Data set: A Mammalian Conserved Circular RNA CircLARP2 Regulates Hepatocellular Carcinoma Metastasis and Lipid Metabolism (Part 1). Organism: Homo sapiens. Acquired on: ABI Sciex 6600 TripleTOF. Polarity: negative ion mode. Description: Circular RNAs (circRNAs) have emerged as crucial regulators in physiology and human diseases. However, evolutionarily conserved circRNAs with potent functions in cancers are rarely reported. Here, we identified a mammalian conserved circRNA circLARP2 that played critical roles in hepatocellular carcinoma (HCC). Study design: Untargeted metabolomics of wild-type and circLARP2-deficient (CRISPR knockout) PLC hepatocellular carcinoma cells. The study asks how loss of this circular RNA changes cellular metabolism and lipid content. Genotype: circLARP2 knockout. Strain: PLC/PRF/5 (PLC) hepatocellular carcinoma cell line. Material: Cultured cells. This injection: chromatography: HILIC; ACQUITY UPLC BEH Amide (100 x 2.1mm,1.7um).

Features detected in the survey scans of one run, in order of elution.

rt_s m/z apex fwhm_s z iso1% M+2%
20 666.063 5.9e4 3 1 43 8
21 98.948 1.7e4 3 - - -
21 489.278 3.3e4 3 - - -
23 201.022 1.6e4 4 1 10 -
23 321.209 1.6e4 3 - - -
23 265.146 4.8e5 3 1 9 3
23 293.179 1.2e5 3 - - -
23 465.304 1.2e5 3 1 27 -
23 309.173 8.2e4 3 1 12 -
23 337.205 4.4e4 4 1 19 -
23 371.057 2.7e4 4 1 21 12
23 353.048 2.5e4 4 1 25 -
23 172.992 2.0e4 5 1 7 -
24 186.045 1.7e5 3 - - -
24 473.283 1.0e5 4 1 33 7
24 353.201 7.4e4 3 1 18 8
24 188.046 3.6e4 3 - - -
24 381.231 3.2e4 3 - - -
24 337.055 1.1e4 5 - - -
25 425.258 1.8e4 3 - - -
25 339.200 4.9e5 3 1 16 4
25 397.226 4.7e4 3 1 16 -
25 126.905 4.3e4 3 - - -
25 469.286 1.1e4 4 - - -
26 441.252 2.9e4 4 1 22 6
26 485.281 2.6e4 3 1 27 -
26 250.146 1.2e4 3 - - -
27 311.169 3.2e5 3 1 14 4
27 325.185 2.8e5 5 1 17 7
27 212.004 1.1e4 9 - - -
27 281.060 1.1e4 4 - - -
27 298.156 1.0e4 5 - - -
27 564.343 1.2e6 3 1 33 5
27 277.019 1.1e4 7 - - -
28 68.995 1.2e6 5 1 1 -
28 112.985 9.4e5 5 1 2 -
28 204.970 2.0e4 5 - - -
28 154.973 1.5e4 3 - - -
29 273.127 8.2e4 3 - - -
29 236.095 2.8e4 5 1 11 -
29 467.303 1.6e4 4 - - -
29 569.243 1.3e4 5 1 34 -
30 196.011 3.3e4 5 - - -
30 242.176 3.0e4 2 - - -
30 273.626 1.3e4 5 - - -
31 375.249 6.7e4 3 1 14 -
31 393.278 3.7e4 4 - - -
31 223.027 1.6e4 3 - - -
32 417.321 4.6e5 4 - - -
32 715.606 1.9e4 2 - - -
32 395.274 1.8e4 3 - - -
32 419.327 1.8e4 3 - - -
32 285.272 1.8e4 5 - - -
32 82.954 1.6e5 4 - - -
32 389.289 1.1e5 3 - - -
32 239.127 7.7e4 4 1 13 -
32 195.139 6.6e4 3 - - -
32 84.951 4.9e4 4 - - -
32 297.241 1.1e4 2 - - -
33 371.058 1.5e6 3 1 16 -
34 283.264 1.8e6 4 1 14 -
34 281.248 1.3e5 3 1 19 -
34 388.254 7.8e4 2 - - -
34 180.034 5.3e4 3 - - -
34 311.297 2.3e4 4 - - -
34 110.974 2.1e4 3 - - -
34 269.246 1.8e4 3 - - -
34 327.232 1.2e4 3 - - -
34 374.059 1.1e4 2 - - -
34 589.521 1.0e4 2 - - -
34 255.232 1.9e6 3 1 12 -
34 293.176 8.2e4 4 1 18 -
34 407.259 6.9e4 3 - - -
34 227.200 5.1e4 4 - - -
34 747.516 4.6e4 3 - - -
34 199.169 3.7e4 3 - - -
34 241.216 3.1e4 4 - - -
34 774.543 2.5e4 3 1 48 -
34 435.282 2.4e4 4 1 28 -
34 221.155 1.6e4 5 - - -
36 746.517 4.9e4 3 - - -
36 722.512 2.1e4 3 1 55 -
36 770.573 2.1e4 3 - - -
36 844.608 2.0e4 3 1 38 -
36 766.538 1.6e4 4 - - -
36 772.527 1.4e4 4 - - -
36 794.551 1.1e4 5 - - -
36 157.123 1.6e5 3 - - -
36 716.524 6.8e4 3 1 40 -
36 818.593 6.2e4 4 1 48 -
36 790.560 5.7e4 3 1 43 -
36 742.540 5.5e4 3 1 41 -
36 821.571 3.6e4 5 - - -
36 745.559 3.1e4 3 - - -
36 793.537 2.4e4 3 - - -
36 714.509 2.3e4 3 - - -
36 816.579 2.1e4 3 1 49 -
36 688.493 1.5e4 3 1 44 -
36 762.517 1.5e4 3 - - -
36 788.525 1.3e4 6 - - -
36 738.510 1.2e4 4 - - -
36 765.532 1.0e4 3 - - -
38 287.142 1.4e4 5 1 24 -
39 761.583 2.3e4 3 - - -
39 365.117 2.0e4 5 1 20 -
40 687.542 3.9e4 4 1 42 16
40 765.559 1.8e4 3 - - -
40 61.988 9.9e5 9 - - -
41 273.126 1.1e4 7 1 16 -
41 255.232 2.9e5 6 1 14 2
41 371.059 2.3e5 4 1 19 6
41 283.264 1.3e5 8 - - -
42 180.033 5.4e4 6 1 8 5
42 227.202 1.7e4 7 - - -
43 199.169 2.5e4 5 1 12 -
43 239.128 1.0e4 11 - - -
46 171.140 1.9e4 7 - - -
47 157.123 4.9e5 5 1 5 1
49 355.061 2.8e4 11 1 20 7
51 143.107 1.4e4 12 1 11 -
59 80.916 2.6e5 17 - - -
59 293.175 6.0e4 6 1 17 2
60 78.918 2.6e5 18 - - -
60 236.105 2.2e4 6 1 18 -
60 241.073 1.1e4 9 1 16 -
60 116.928 1.1e4 80 - - -
68 456.955 1.4e4 15 - - -
68 454.956 1.2e4 20 1 28 -
70 353.048 8.6e5 40 1 15 5
72 729.088 1.0e4 32 - - -
73 355.049 3.8e4 34 1 17 -
76 130.059 4.2e4 39 1 14 -
76 101.060 1.3e4 15 1 11 -
77 281.100 2.8e4 39 - - -
77 267.084 1.1e4 33 1 14 -
80 129.055 9.5e5 38 - - -
84 111.020 2.4e4 8 1 6 -
91 438.026 1.1e4 24 1 22 -
98 296.084 1.3e4 13 1 17 7
99 115.040 9.4e4 36 - - -
99 375.030 2.3e4 39 1 21 -
100 134.046 2.8e4 12 - - -
114 168.066 3.1e4 29 1 9 -
114 150.056 1.8e4 32 - - -
116 242.175 2.0e4 11 1 13 -
126 716.525 2.8e4 16 1 36 -
127 121.029 3.6e4 16 1 7 -
127 158.060 2.7e4 59 - - -
129 790.560 2.0e4 20 1 41 -
130 287.140 4.0e4 16 1 16 -
131 365.117 7.5e4 13 1 15 -
134 192.049 5.9e4 10 - - -
134 418.068 1.3e4 12 1 19 7
141 774.547 1.5e4 8 1 43 -
143 746.517 9.4e4 6 1 42 -
143 844.609 4.3e4 5 1 44 19
143 748.529 3.4e4 6 1 37 26
143 770.573 4.6e4 6 1 43 -
143 722.512 4.5e4 5 1 37 19
143 60.017 1.8e4 97 - - -
143 768.553 1.0e4 8 1 44 -
143 720.500 1.0e4 6 1 40 -
144 788.529 2.1e4 6 1 40 -
145 744.553 1.6e5 5 1 37 -
145 816.575 3.5e4 6 1 48 -
145 764.526 3.0e4 4 1 44 -
146 818.591 1.3e5 6 1 42 -
146 766.539 2.4e4 7 - - -
146 762.513 2.3e4 7 1 47 -
146 700.530 1.5e4 8 1 41 -
146 730.543 1.4e4 6 1 43 -
146 804.582 1.3e4 6 1 46 17
146 790.559 1.0e5 3 1 40 -
146 738.509 1.8e4 5 1 46 -
146 700.522 1.4e4 7 1 45 -
147 716.524 1.2e5 6 1 38 9
148 742.540 6.5e4 8 1 39 -
148 740.523 1.2e4 6 1 42 -
149 714.510 3.1e4 6 1 43 -
149 165.055 1.4e4 24 1 16 -
150 688.495 1.8e4 7 1 36 -
152 365.118 1.3e4 10 - - -
154 192.048 7.9e4 7 1 9 4
154 418.069 2.5e4 7 1 17 7
154 289.101 1.8e4 7 1 18 8
154 333.091 1.8e4 8 1 16 7
158 577.162 1.8e4 4 1 27 9
160 243.062 1.1e5 9 1 8 1
163 279.038 1.8e5 6 1 6 24
166 134.047 3.7e4 17 - - -
167 266.089 1.2e4 8 - - -
168 236.094 2.8e4 11 - - -
168 541.174 5.2e4 8 1 26 5
168 540.175 1.4e4 7 - - -
169 302.066 8.1e5 10 1 9 27
170 396.133 3.5e4 9 1 20 -
171 251.095 1.6e4 6 - - -
173 202.108 2.3e4 16 - - -
174 509.289 1.8e4 6 1 35 -
174 225.023 1.2e4 7 - - -
174 498.293 1.1e4 6 - - -
174 509.285 2.6e4 5 1 25 -
175 735.528 1.3e4 5 1 50 -
176 687.546 2.7e5 4 1 37 7
176 737.539 1.1e5 4 1 39 35
176 685.529 2.9e4 4 1 47 -
176 673.533 1.8e4 3 1 42 8
176 345.149 1.5e4 5 1 24 9
177 659.515 2.7e4 4 1 43 -
177 709.507 1.2e4 4 1 38 37
178 307.111 2.3e4 11 1 19 -
178 234.063 1.4e4 8 1 10 -
180 157.036 1.2e5 6 1 4 1
180 114.031 2.0e4 6 1 4 -
180 204.066 3.4e4 16 1 11 -
183 896.588 2.2e4 4 1 42 36
184 162.042 4.8e4 15 1 7 -
184 329.189 1.3e4 4 1 19 5
186 462.299 1.1e4 4 1 25 -
186 506.326 7.1e4 4 1 21 11
186 556.317 5.9e4 3 1 23 33
187 436.283 5.4e4 4 1 18 3
188 307.112 7.4e4 4 1 15 5
188 229.134 1.1e4 4 1 15 -
188 480.309 6.5e4 5 1 20 3
188 530.302 4.2e4 4 1 24 18
190 528.287 1.4e4 4 1 25 -
191 524.278 3.3e4 4 1 26 -
191 134.894 2.1e4 35 1 12 35
192 500.278 1.3e4 4 - - -
192 386.212 3.0e4 4 1 20 -
192 321.095 2.8e4 5 1 15 7
193 296.101 1.8e4 8 - - -
194 236.092 9.5e4 4 1 10 1
194 478.294 4.0e4 10 1 22 -
195 139.984 5.2e4 8 - - -
196 909.552 3.0e4 4 1 51 -
196 911.568 2.4e4 3 1 43 -
196 452.278 1.4e4 5 - - -
196 907.538 1.1e4 4 1 56 -
197 885.551 6.6e5 3 1 41 22
197 883.535 4.3e5 4 1 42 -
197 881.521 2.0e4 4 1 59 -
197 871.539 1.9e4 4 1 53 -
198 873.551 1.9e4 4 1 43 -
198 151.027 1.8e4 4 1 8 -
199 857.519 1.8e5 3 1 42 -
199 859.533 1.2e5 4 1 40 -
199 859.537 7.5e4 5 1 64 -
200 861.549 2.9e5 3 1 41 11
200 847.538 1.3e4 4 1 48 31
202 833.524 8.3e4 6 1 55 -
202 835.535 4.8e4 4 1 39 13
202 398.264 3.0e4 3 1 17 -
202 202.108 9.9e4 4 1 8 1
202 833.517 8.0e4 6 1 57 -
202 760.516 1.4e4 11 1 45 12
202 206.082 1.0e4 5 1 10 -
203 807.504 1.3e4 4 1 44 15
204 275.104 7.4e4 4 1 12 -
204 227.013 3.0e4 4 1 9 -
209 267.073 5.8e5 11 1 6 -
209 245.092 2.6e5 6 1 11 -
210 203.083 1.1e4 4 1 10 -
210 411.108 2.2e4 5 1 21 39
214 220.065 4.8e4 4 1 11 -
215 303.050 1.2e4 12 1 15 -
216 448.307 1.9e4 4 - - -
219 457.117 2.0e4 4 1 24 5
220 371.094 2.6e5 4 1 9 -
220 181.051 2.0e5 4 1 7 1
220 370.097 4.3e4 4 - - -
220 163.039 2.2e4 4 1 12 -
220 135.044 1.5e4 4 1 8 -
220 405.067 1.2e4 4 - - -
220 188.093 1.8e4 5 - - -
223 564.250 2.3e4 2 1 29 -
223 190.053 2.1e4 4 1 8 6
223 419.232 1.4e4 5 1 23 -
225 222.077 1.0e6 3 1 5 -
225 252.088 8.0e5 4 1 10 -
225 330.148 2.1e5 5 1 13 -
225 223.078 8.9e4 4 - - -
225 208.065 4.8e4 4 1 10 4
225 169.060 1.2e4 4 - - -
226 180.067 1.0e5 3 - - -
226 241.118 3.7e4 3 1 14 -
226 178.086 2.5e4 4 1 14 -
226 203.050 1.7e4 4 - - -
226 166.019 1.6e4 5 - - -
227 185.057 9.3e4 3 1 8 -
227 197.056 2.5e4 5 1 11 -
227 153.067 1.3e4 3 - - -
227 231.043 7.3e4 4 1 9 -
227 123.057 1.3e4 3 - - -
228 136.891 1.5e4 5 - - -
228 181.050 1.1e4 3 - - -
229 134.894 4.3e4 4 - - -
229 61.989 1.2e4 5 - - -
229 249.079 2.5e4 2 1 9 -
232 89.024 1.5e6 6 1 3 -
232 187.042 8.3e5 7 1 6 -
232 197.806 2.5e4 5 - - -
232 397.071 1.1e4 5 1 30 7
233 186.045 1.7e5 8 - - -
233 189.035 6.5e4 4 1 10 4
233 155.046 4.6e4 4 1 7 -
233 195.810 2.2e4 5 - - -
233 221.012 1.7e4 6 - - -
233 201.038 1.6e4 7 1 6 -
233 401.059 1.5e4 3 - - -
233 246.992 1.0e4 3 1 6 -
233 397.076 1.0e4 4 1 32 -
233 143.046 1.1e4 4 1 5 -
234 160.062 2.0e4 5 1 11 -
235 155.010 1.3e4 4 - - -
235 333.006 1.1e4 4 - - -
235 111.022 1.3e4 6 - - -
236 249.081 2.6e4 3 - - -
237 522.284 1.1e4 5 1 29 -
239 254.089 1.1e4 4 - - -
239 197.807 1.1e4 6 - - -
240 249.078 2.5e4 5 - - -
240 233.060 1.8e4 5 1 13 -
240 621.307 1.3e4 5 1 30 -
240 199.071 1.1e4 5 1 11 -
241 619.292 2.4e4 4 1 37 -
242 599.321 1.7e5 3 1 22 4
242 220.065 7.0e4 3 - - -
242 236.079 1.4e4 7 1 11 -
242 189.040 1.2e4 5 - - -
243 597.305 6.6e4 3 1 24 -
243 185.057 2.5e4 4 - - -
243 231.045 2.3e4 4 1 9 -
245 277.075 1.1e4 4 1 13 -
247 217.009 3.6e4 5 - - -
247 179.057 1.4e4 5 - - -
248 292.059 1.1e5 3 1 10 6
248 310.114 1.1e5 4 1 9 2
249 164.072 5.5e5 5 1 7 1
249 367.106 1.5e5 3 - - -
249 385.161 9.5e4 3 1 14 -
249 220.083 5.3e4 7 1 11 -
249 147.045 5.2e4 5 1 10 -
249 331.071 1.1e4 4 1 23 -
250 203.082 1.4e5 5 1 12 2
250 406.119 2.8e4 4 1 20 10
250 119.035 1.3e4 6 1 6 -
250 444.072 1.1e4 4 1 26 15
251 262.048 6.8e4 6 1 12 8
251 241.039 4.0e4 6 1 12 9
251 301.058 2.1e4 4 - - -
251 339.016 1.7e4 7 1 17 19
251 140.035 1.4e4 3 - - -
251 301.060 1.7e4 6 - - -
251 256.059 1.0e4 10 - - -
252 351.178 2.9e4 4 1 15 3
252 187.002 1.1e4 15 1 8 10
253 333.123 1.2e5 4 1 13 8
253 258.076 2.4e4 5 - - -
253 372.133 2.0e4 5 1 19 -
254 130.087 1.1e6 6 1 5 1
254 299.137 2.9e5 4 1 13 -
254 495.091 3.7e4 5 1 16 26
254 593.068 2.5e4 5 1 21 34
254 258.072 2.4e4 4 1 19 11
254 190.071 2.1e4 6 1 10 -
254 566.168 1.3e4 4 1 34 32
254 397.115 1.3e4 5 1 24 -
255 789.027 1.2e4 5 1 25 51
255 228.064 3.3e5 7 1 9 8
255 229.065 2.9e4 6 - - -
256 521.994 7.2e4 6 1 15 32
256 326.042 4.6e4 7 1 15 18
256 619.975 4.0e4 6 1 18 34
256 717.952 3.2e4 7 1 24 48
256 815.930 1.9e4 7 - - -
256 817.925 1.1e4 7 1 25 -
257 424.017 1.0e5 7 1 12 24
257 913.904 1.1e4 7 1 25 68
257 255.974 1.7e4 6 - - -
258 156.991 1.4e6 7 1 3 5
258 352.945 7.4e5 6 1 6 19
258 450.922 3.5e5 6 1 8 24
258 254.968 2.6e5 6 1 5 14
258 1038.789 1.2e4 6 - - -
259 646.876 1.3e5 6 1 16 43
259 548.901 1.3e5 5 1 12 37
259 744.858 7.2e4 5 1 17 51
259 842.836 4.4e4 5 1 23 59
259 940.812 1.9e4 5 1 31 83
259 356.946 1.1e4 6 - - -
259 748.851 1.1e4 5 1 19 18
259 454.919 1.0e4 6 1 17 -
259 650.877 1.0e4 5 - - -
262 229.067 1.4e4 4 - - -
263 495.091 1.4e4 4 - - -
263 333.120 2.8e4 8 1 20 10
263 566.168 1.9e4 3 - - -
264 299.137 6.2e5 4 1 11 6
